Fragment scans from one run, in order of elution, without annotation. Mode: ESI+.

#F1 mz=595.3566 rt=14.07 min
103.0639 | 0.02; 192.9832 | 0.02; 233.1434 | 0.02; 244.0625 | 0.02; 271.1248 | 0.02; 287.1524 | 0.02; 294.1778 | 0.02; 318.1607 | 0.02; 380.4183 | 0.02; 417.1888 | 0.02; 503.2908 | 0.02; 564.5004 | 0.03; 589.7399 | 0.02; 592.6129 | 0.02; 593.2979 | 0.03; 593.4380 | 0.03; 595.3572 | 1.00

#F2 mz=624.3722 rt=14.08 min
393.9225 | 0.03; 455.9301 | 0.04; 475.9356 | 0.04; 477.9355 | 0.05; 539.9414 | 0.09; 557.9492 | 0.03; 621.9543 | 1.00; 624.3727 | 0.11

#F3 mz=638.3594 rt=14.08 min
103.0599 | 0.11; 115.0616 | 0.20; 117.0788 | 0.11; 133.0699 | 0.17; 175.1111 | 0.12; 177.0872 | 0.14; 291.1820 | 0.13; 294.1914 | 0.12; 331.1688 | 0.11; 361.2169 | 0.11; 423.2354 | 0.11; 478.7681 | 0.11; 497.3286 | 0.12; 513.3151 | 0.18; 623.2284 | 0.14; 633.3872 | 0.11; 634.8638 | 0.11; 635.9059 | 0.12; 636.5427 | 0.12; 638.3585 | 1.00

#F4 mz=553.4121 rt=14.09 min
97.0952 | 0.06; 107.0713 | 0.07; 121.0892 | 0.06; 167.9982 | 0.06; 172.2238 | 0.06; 191.0854 | 0.09; 216.9008 | 0.06; 229.1683 | 0.06; 238.2166 | 0.06; 242.8127 | 0.06; 264.2321 | 0.11; 265.2461 | 0.08; 268.2263 | 0.06; 283.7746 | 0.06; 299.3090 | 0.08; 332.1815 | 0.06; 338.0688 | 0.06; 464.3092 | 0.06; 468.2451 | 0.06; 488.1733 | 0.06; 494.9290 | 0.07; 510.3132 | 0.09; 518.6202 | 0.06; 536.4776 | 0.06; 549.3870 | 0.06; 550.4274 | 0.07; 550.5612 | 0.22; 550.9814 | 0.06; 551.1821 | 0.07; 551.2949 | 0.19; 551.3951 | 0.67; 551.5668 | 0.18; 551.8403 | 0.08; 553.4126 | 1.00

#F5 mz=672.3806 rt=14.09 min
103.0724 | 0.13; 141.1491 | 0.19; 149.1177 | 0.12; 185.1101 | 0.12; 186.1012 | 0.12; 192.1089 | 0.14; 199.1851 | 0.21; 233.1452 | 0.15; 275.0104 | 0.13; 299.1453 | 0.11; 371.1862 | 0.12; 387.1852 | 0.14; 388.1996 | 0.13; 395.2661 | 0.16; 439.3376 | 0.11; 445.2316 | 0.13; 445.4329 | 0.13; 447.2344 | 0.13; 625.7467 | 0.12; 648.6995 | 0.12; 668.9003 | 0.24; 669.3380 | 0.12; 669.3881 | 0.50; 669.4750 | 0.25; 669.7426 | 0.13; 669.8950 | 0.30; 670.3832 | 0.37; 670.4275 | 0.20; 670.4839 | 0.18; 672.3798 | 1.00

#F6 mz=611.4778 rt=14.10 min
117.0823 | 0.03; 141.1491 | 0.04; 175.1139 | 0.05; 194.1517 | 0.03; 219.1424 | 0.03; 241.9523 | 0.03; 283.1709 | 0.03; 459.7651 | 0.04; 475.2844 | 0.04; 531.2384 | 0.04; 563.3668 | 0.03; 565.4266 | 0.03; 588.1149 | 0.03; 590.3779 | 0.03; 590.8513 | 0.03; 608.7179 | 0.06; 609.0413 | 0.09; 609.2560 | 0.03; 609.3721 | 0.07; 609.4650 | 0.19; 609.7216 | 0.04; 611.4792 | 1.00

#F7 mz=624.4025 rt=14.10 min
393.9423 | 0.04; 455.9568 | 0.03; 475.9618 | 0.05; 477.9568 | 0.07; 539.9680 | 0.17; 557.9750 | 0.04; 621.9858 | 1.00; 624.4066 | 0.15

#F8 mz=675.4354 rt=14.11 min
103.0675 | 0.06; 146.0822 | 0.06; 153.0340 | 0.06; 199.1915 | 0.09; 227.1591 | 0.06; 257.2247 | 0.06; 309.6892 | 0.06; 315.2641 | 0.07; 387.2106 | 0.06; 401.2295 | 0.07; 409.7325 | 0.06; 539.3277 | 0.06; 629.0444 | 0.07; 634.3850 | 0.06; 649.7115 | 0.06; 661.7949 | 0.06; 671.0415 | 0.06; 672.0695 | 0.35; 672.4131 | 0.40; 672.7410 | 0.32; 673.0781 | 0.24; 673.4136 | 0.10; 673.4893 | 0.06; 673.7282 | 0.14; 675.4353 | 1.00

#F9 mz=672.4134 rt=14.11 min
133.0774 | 0.19; 141.1549 | 0.22; 171.0942 | 0.13; 177.1021 | 0.19; 199.0836 | 0.17; 209.1122 | 0.12; 219.1394 | 0.18; 220.1660 | 0.13; 227.1091 | 0.18; 257.2333 | 0.18; 286.6927 | 0.13; 422.2554 | 0.13; 445.2570 | 0.14; 474.2709 | 0.18; 503.3114 | 0.13; 512.3506 | 0.13; 525.8233 | 0.15; 619.3898 | 0.14; 668.9240 | 0.21; 669.4251 | 0.31; 669.5142 | 0.39; 669.9398 | 0.17; 670.4148 | 0.31; 672.4120 | 1.00

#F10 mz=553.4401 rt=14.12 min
119.0783 | 0.10; 166.0825 | 0.07; 203.1129 | 0.08; 217.0787 | 0.08; 221.0680 | 0.08; 240.2116 | 0.06; 254.0403 | 0.06; 264.2480 | 0.26; 264.2892 | 0.10; 267.2608 | 0.07; 282.2574 | 0.09; 296.2623 | 0.07; 298.1058 | 0.09; 298.2898 | 0.07; 328.2178 | 0.07; 340.2274 | 0.08; 341.2376 | 0.11; 349.2024 | 0.08; 353.8310 | 0.08; 401.2112 | 0.06; 408.0123 | 0.08; 413.0667 | 0.06; 506.5810 | 0.08; 509.2419 | 0.08; 528.4063 | 0.07; 536.4050 | 0.07; 537.3630 | 0.09; 537.5104 | 0.15; 546.6087 | 0.07; 550.5952 | 0.39; 550.8879 | 0.08; 551.3190 | 0.12; 551.4258 | 1.00; 551.5935 | 0.31; 551.6747 | 0.07; 553.4395 | 0.63

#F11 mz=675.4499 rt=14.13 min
117.0840 | 0.08; 141.1566 | 0.05; 165.0936 | 0.04; 191.1184 | 0.04; 206.8825 | 0.05; 264.2594 | 0.04; 297.1693 | 0.04; 401.2344 | 0.06; 478.2722 | 0.05; 653.0830 | 0.07; 672.0924 | 0.10; 672.4238 | 0.20; 672.7542 | 0.30; 673.0989 | 0.17; 673.4173 | 0.15; 673.7545 | 0.13; 675.4498 | 1.00

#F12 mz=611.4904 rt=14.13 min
99.0807 | 0.05; 166.0809 | 0.07; 179.0590 | 0.04; 209.1128 | 0.04; 257.9290 | 0.04; 287.1805 | 0.04; 419.0968 | 0.04; 490.5610 | 0.04; 572.6937 | 0.05; 577.3315 | 0.04; 587.8723 | 0.04; 608.7183 | 0.11; 609.0649 | 0.07; 609.3806 | 0.13; 609.4786 | 0.28; 609.7258 | 0.07; 611.4922 | 1.00

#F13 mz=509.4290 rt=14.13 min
91.0549 | 0.11; 127.0244 | 0.07; 142.9455 | 0.06; 154.9094 | 0.06; 155.0826 | 0.06; 169.0270 | 0.07; 211.0200 | 0.07; 240.2206 | 0.16; 241.2258 | 0.06; 242.2281 | 0.12; 242.2411 | 0.06; 242.2464 | 0.10; 245.1807 | 0.06; 265.2556 | 0.11; 268.2478 | 0.17; 269.2525 | 0.08; 283.1759 | 0.07; 294.8438 | 0.07; 296.2766 | 0.08; 309.8009 | 0.06; 312.2723 | 0.06; 336.7860 | 0.11; 341.2438 | 0.11; 342.2543 | 0.08; 371.1976 | 0.12; 372.2592 | 0.07; 373.2207 | 0.06; 448.4403 | 0.08; 453.7546 | 0.06; 467.3974 | 0.06; 500.9127 | 0.07; 501.3443 | 0.06; 507.2970 | 0.09; 507.3890 | 0.06; 507.4476 | 0.12; 509.4273 | 1.00

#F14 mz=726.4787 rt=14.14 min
141.1540 | 0.07; 151.0764 | 0.04; 166.0809 | 0.04; 175.0888 | 0.05; 175.1273 | 0.04; 177.1052 | 0.06; 199.1951 | 0.05; 200.2070 | 0.04; 232.1150 | 0.04; 236.1704 | 0.04; 243.1091 | 0.04; 243.1573 | 0.04; 256.1571 | 0.05; 273.1775 | 0.04; 301.1953 | 0.04; 304.1313 | 0.04; 330.2266 | 0.04; 360.2236 | 0.04; 366.9017 | 0.04; 394.2273 | 0.04; 398.8187 | 0.04; 459.0424 | 0.04; 521.1322 | 0.04; 523.6446 | 0.04; 531.3141 | 0.04; 575.3273 | 0.04; 624.2910 | 0.04; 646.4058 | 0.04; 650.7491 | 0.04; 668.1037 | 0.04; 675.6208 | 0.05; 682.1102 | 0.06; 690.9277 | 0.04; 707.1259 | 0.05; 726.4805 | 1.00

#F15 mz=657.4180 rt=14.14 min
139.1402 | 0.18; 141.1556 | 0.34; 173.1113 | 0.25; 175.1230 | 0.30; 177.1083 | 0.28; 179.1015 | 0.19; 213.1012 | 0.42; 219.1471 | 0.18; 243.1587 | 0.20; 315.2828 | 0.23; 359.1965 | 0.20; 395.2472 | 0.20; 443.2708 | 0.21; 454.3442 | 0.24; 511.3724 | 0.24; 523.3353 | 0.19; 525.3426 | 0.24; 566.3657 | 0.20; 577.0259 | 0.22; 622.3907 | 0.18; 624.4117 | 0.25; 639.1090 | 0.20; 653.7273 | 0.24; 653.9369 | 1.00; 654.4344 | 0.88; 654.9360 | 0.52; 655.4237 | 0.36; 655.5139 | 0.70; 657.4197 | 0.84

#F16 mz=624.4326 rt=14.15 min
393.9623 | 0.06; 455.9776 | 0.03; 475.9807 | 0.03; 477.9742 | 0.07; 539.9924 | 0.17; 540.9933 | 0.03; 558.0021 | 0.04; 622.0147 | 1.00; 624.4339 | 0.41

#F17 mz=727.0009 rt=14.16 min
99.1147 | 0.04; 115.0747 | 0.04; 141.1590 | 0.07; 172.1021 | 0.05; 175.1283 | 0.04; 215.1861 | 0.04; 228.1712 | 0.04; 242.1754 | 0.06; 313.2007 | 0.05; 372.2488 | 0.04; 375.7200 | 0.04; 381.2577 | 0.04; 401.2429 | 0.04; 500.0529 | 0.05; 505.3386 | 0.04; 550.3019 | 0.04; 667.4373 | 0.05; 668.0887 | 0.07; 672.4528 | 0.04; 673.0920 | 0.04; 681.7994 | 0.05; 702.7767 | 0.04; 710.4383 | 0.04; 712.3522 | 0.05; 723.9937 | 0.05; 725.4745 | 0.09; 727.0004 | 1.00

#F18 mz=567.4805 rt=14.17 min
109.0861 | 0.02; 111.1218 | 0.03; 135.1282 | 0.03; 226.9418 | 0.02; 237.2303 | 0.06; 242.2427 | 0.03; 252.2614 | 0.12; 264.2609 | 0.46; 265.0256 | 0.02; 265.2644 | 0.13; 266.2785 | 0.02; 268.2982 | 0.03; 279.7012 | 0.03; 282.2739 | 0.08; 283.2796 | 0.05; 284.2842 | 0.03; 311.2373 | 0.03; 325.3329 | 0.03; 371.2255 | 0.03; 375.2308 | 0.04; 429.1566 | 0.03; 481.3183 | 0.03; 518.5219 | 0.03; 522.5023 | 0.03; 525.3323 | 0.04; 544.9618 | 0.03; 548.5212 | 0.09; 553.3323 | 0.02; 555.7993 | 0.03; 565.4614 | 0.13; 565.5096 | 0.06; 567.4820 | 1.00

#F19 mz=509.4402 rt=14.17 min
144.0872 | 0.04; 155.0566 | 0.05; 156.9758 | 0.04; 167.1240 | 0.04; 169.0362 | 0.05; 174.9799 | 0.06; 190.0966 | 0.04; 195.0895 | 0.05; 208.8821 | 0.04; 229.9673 | 0.05; 240.2225 | 0.10; 242.2384 | 0.06; 243.2512 | 0.04; 253.2414 | 0.04; 260.2997 | 0.06; 268.2568 | 0.11; 269.2524 | 0.04; 270.2739 | 0.06; 280.2201 | 0.04; 298.3082 | 0.04; 308.8014 | 0.04; 313.1374 | 0.04; 318.8226 | 0.06; 325.2075 | 0.05; 325.7956 | 0.05; 327.2130 | 0.04; 328.2178 | 0.04; 334.8052 | 0.04; 406.7911 | 0.04; 465.3694 | 0.04; 479.4841 | 0.04; 506.3043 | 0.04; 506.4519 | 0.06; 507.3214 | 0.09; 507.4702 | 0.08; 509.4398 | 1.00

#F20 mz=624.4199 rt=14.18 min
289.9283 | 0.04; 331.9351 | 0.04; 351.9445 | 0.05; 393.9507 | 0.04; 415.9526 | 0.03; 455.9601 | 0.05; 475.9717 | 0.04; 477.9664 | 0.07; 539.9809 | 0.14; 540.9818 | 0.03; 557.9895 | 0.06; 621.9996 | 1.00; 624.4195 | 0.68

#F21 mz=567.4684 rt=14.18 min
95.0817 | 0.02; 121.0893 | 0.02; 141.1665 | 0.02; 153.0817 | 0.02; 177.1011 | 0.02; 186.8748 | 0.02; 236.2281 | 0.04; 237.2288 | 0.03; 252.2577 | 0.07; 254.2332 | 0.02; 263.7172 | 0.02; 264.0659 | 0.02; 264.2549 | 0.36; 265.2581 | 0.10; 268.2589 | 0.02; 273.0201 | 0.02; 282.2637 | 0.10; 282.9421 | 0.02; 283.2767 | 0.03; 284.2815 | 0.02; 296.2725 | 0.02; 320.0659 | 0.02; 376.7178 | 0.02; 385.2856 | 0.02; 439.2655 | 0.02; 509.6663 | 0.02; 518.5004 | 0.03; 525.3431 | 0.02; 529.5293 | 0.02; 530.4766 | 0.02; 548.5112 | 0.02; 555.1355 | 0.02; 565.3579 | 0.03; 565.4572 | 0.13; 565.7164 | 0.02; 567.4675 | 1.00

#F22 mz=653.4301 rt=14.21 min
117.0826 | 0.10; 131.1604 | 0.06; 175.1257 | 0.06; 196.1170 | 0.05; 343.2001 | 0.06; 389.2230 | 0.05; 390.2314 | 0.06; 445.3262 | 0.06; 460.2607 | 0.06; 495.2957 | 0.06; 503.2904 | 0.07; 518.6251 | 0.05; 560.3680 | 0.05; 563.3476 | 0.07; 569.3629 | 0.05; 625.9097 | 0.05; 628.0748 | 0.07; 633.0723 | 0.05; 647.5063 | 0.05; 650.0378 | 0.06; 651.4550 | 0.11; 651.5225 | 0.09; 653.4308 | 1.00

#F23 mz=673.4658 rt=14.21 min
139.0216 | 0.61; 141.1573 | 0.63; 151.0773 | 0.92; 171.1665 | 1.00; 173.0885 | 0.57; 175.1246 | 0.60; 177.1009 | 0.84; 198.9357 | 0.57; 199.1908 | 0.61; 371.2206 | 0.88; 439.3104 | 0.67; 468.1922 | 0.68; 469.3112 | 0.61; 473.2841 | 0.70; 487.2465 | 0.57; 547.3262 | 0.61; 564.3417 | 0.66; 589.3612 | 0.58; 616.4177 | 0.63; 621.3796 | 0.66; 653.7292 | 0.58; 670.4562 | 0.91; 670.5319 | 0.82; 671.5169 | 0.57

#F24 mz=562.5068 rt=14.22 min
133.0772 | 0.15; 151.0870 | 0.05; 158.9516 | 0.06; 171.2212 | 0.06; 172.2084 | 0.06; 177.1037 | 0.07; 182.0914 | 0.07; 195.1095 | 0.79; 196.1182 | 0.06; 197.1697 | 0.08; 236.2207 | 0.20; 242.2055 | 0.08; 252.2561 | 0.06; 264.2527 | 1.00; 269.2269 | 0.05; 282.2600 | 0.18; 284.2812 | 0.05; 298.2946 | 0.07; 356.7162 | 0.07; 363.2872 | 0.09; 369.2928 | 0.05; 382.9427 | 0.05; 445.2591 | 0.06; 462.1133 | 0.06; 465.2141 | 0.06; 503.2859 | 0.06; 508.1628 | 0.06; 513.3964 | 0.07; 521.5035 | 0.06; 543.4269 | 0.06; 548.5076 | 0.17; 559.0278 | 0.06; 559.3546 | 0.09; 559.4670 | 0.08; 559.8896 | 0.10; 560.4929 | 0.07

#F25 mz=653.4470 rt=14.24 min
117.0859 | 0.05; 139.0699 | 0.04; 141.1618 | 0.06; 177.1034 | 0.03; 199.0926 | 0.07; 227.1230 | 0.03; 243.2217 | 0.04; 307.2783 | 0.04; 373.3210 | 0.03; 411.2990 | 0.04; 412.2832 | 0.04; 481.8080 | 0.04; 495.3491 | 0.04; 621.4036 | 0.05; 634.4096 | 0.04; 648.2071 | 0.04; 650.1570 | 0.04; 650.3901 | 0.04; 651.4835 | 0.04; 653.4495 | 1.00

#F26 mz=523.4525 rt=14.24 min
153.0817 | 0.04; 182.1850 | 0.05; 184.8832 | 0.08; 197.0672 | 0.05; 200.9396 | 0.09; 230.2371 | 0.07; 233.8950 | 0.04; 240.2209 | 0.06; 240.2548 | 0.06; 241.0349 | 0.06; 242.1750 | 0.04; 245.0666 | 0.04; 263.0891 | 0.04; 264.2565 | 0.08; 270.1516 | 0.04; 270.3149 | 0.05; 281.2273 | 0.04; 282.2663 | 0.05; 283.2237 | 0.04; 286.2715 | 0.04; 300.1768 | 0.05; 310.2752 | 0.04; 342.3080 | 0.05; 343.2059 | 0.05; 370.2280 | 0.04; 387.1853 | 0.04; 425.6894 | 0.04; 466.3274 | 0.06; 478.3673 | 0.04; 483.3145 | 0.05; 496.3051 | 0.04; 507.3929 | 0.05; 520.2974 | 0.04; 520.4759 | 0.05; 521.4352 | 0.07; 523.4518 | 1.00

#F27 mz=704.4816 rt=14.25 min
141.1593 | 0.09; 177.1087 | 0.07; 186.1205 | 0.07; 199.0882 | 0.07; 249.1851 | 0.07; 286.2127 | 0.07; 295.9283 | 0.06; 331.1956 | 0.07; 343.1933 | 0.08; 357.2153 | 0.09; 415.2620 | 0.09; 438.2730 | 0.07; 459.2802 | 0.12; 461.2717 | 0.07; 463.2346 | 0.07; 471.2380 | 0.07; 507.9975 | 0.07; 531.3406 | 0.07; 625.4296 | 0.11; 659.0825 | 0.11; 675.4529 | 0.10; 683.0879 | 0.06; 684.4307 | 0.08; 701.1381 | 0.07; 701.2114 | 0.07; 701.7809 | 0.16; 702.1285 | 0.16; 702.4483 | 0.25; 704.4830 | 1.00

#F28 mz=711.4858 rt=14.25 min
117.0877 | 0.07; 199.0860 | 0.06; 199.1970 | 0.06; 241.1368 | 0.06; 255.1412 | 0.06; 265.1618 | 0.08; 279.1994 | 0.12; 282.2716 | 0.06; 301.2143 | 0.07; 365.1282 | 0.06; 371.2384 | 0.06; 373.2595 | 0.06; 433.2194 | 0.06; 436.2573 | 0.06; 447.2575 | 0.06; 453.3484 | 0.07; 453.7928 | 0.06; 460.2605 | 0.06; 496.4026 | 0.06; 558.8317 | 0.06; 614.7082 | 0.07; 617.4172 | 0.06; 660.9465 | 0.06; 663.7294 | 0.06; 671.9020 | 0.08; 675.9556 | 0.06; 679.4307 | 0.06; 683.4568 | 0.06; 688.4807 | 0.07; 691.4609 | 0.06; 691.7874 | 0.06; 693.5439 | 0.06; 708.5010 | 0.08; 709.4224 | 0.06; 711.4918 | 1.00

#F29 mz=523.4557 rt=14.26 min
90.9718 | 0.02; 120.0381 | 0.03; 124.0854 | 0.03; 133.0866 | 0.03; 200.8877 | 0.02; 200.9356 | 0.04; 202.9581 | 0.04; 229.9978 | 0.02; 242.1120 | 0.03; 255.0512 | 0.05; 256.2876 | 0.03; 264.2703 | 0.03; 266.2701 | 0.03; 268.2523 | 0.03; 270.3073 | 0.03; 271.0988 | 0.03; 286.8947 | 0.02; 300.3170 | 0.03; 308.7425 | 0.03; 310.3022 | 0.03; 315.1672 | 0.02; 337.3237 | 0.03; 365.8684 | 0.03; 365.9559 | 0.02; 374.8002 | 0.03; 459.2796 | 0.02; 481.4585 | 0.02; 504.3122 | 0.03; 508.5528 | 0.04; 509.9389 | 0.03; 520.4649 | 0.04; 521.3950 | 0.03; 521.4372 | 0.02; 521.4669 | 0.05; 521.5856 | 0.03; 523.4560 | 1.00

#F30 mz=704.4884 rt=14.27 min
141.1599 | 0.05; 177.1138 | 0.04; 199.2030 | 0.07; 202.1066 | 0.04; 215.1485 | 0.04; 229.8017 | 0.05; 235.1633 | 0.04; 250.1767 | 0.04; 251.1836 | 0.05; 287.1978 | 0.04; 333.1819 | 0.05; 342.2041 | 0.04; 355.2737 | 0.04; 381.2885 | 0.06; 419.2076 | 0.04; 431.2681 | 0.04; 469.0264 | 0.04; 473.3153 | 0.04; 513.4056 | 0.04; 554.8632 | 0.04; 650.0710 | 0.04; 658.4259 | 0.04; 662.1175 | 0.04; 676.4803 | 0.04; 681.4683 | 0.04; 682.7765 | 0.04; 701.7983 | 0.05; 702.1318 | 0.14; 702.4612 | 0.06; 702.7872 | 0.12; 704.4869 | 1.00

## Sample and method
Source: Homo sapiens
Acquired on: maXis
Study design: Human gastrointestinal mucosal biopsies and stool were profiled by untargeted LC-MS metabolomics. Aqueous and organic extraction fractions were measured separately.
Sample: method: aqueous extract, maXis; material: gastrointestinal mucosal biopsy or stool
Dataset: Human dataset
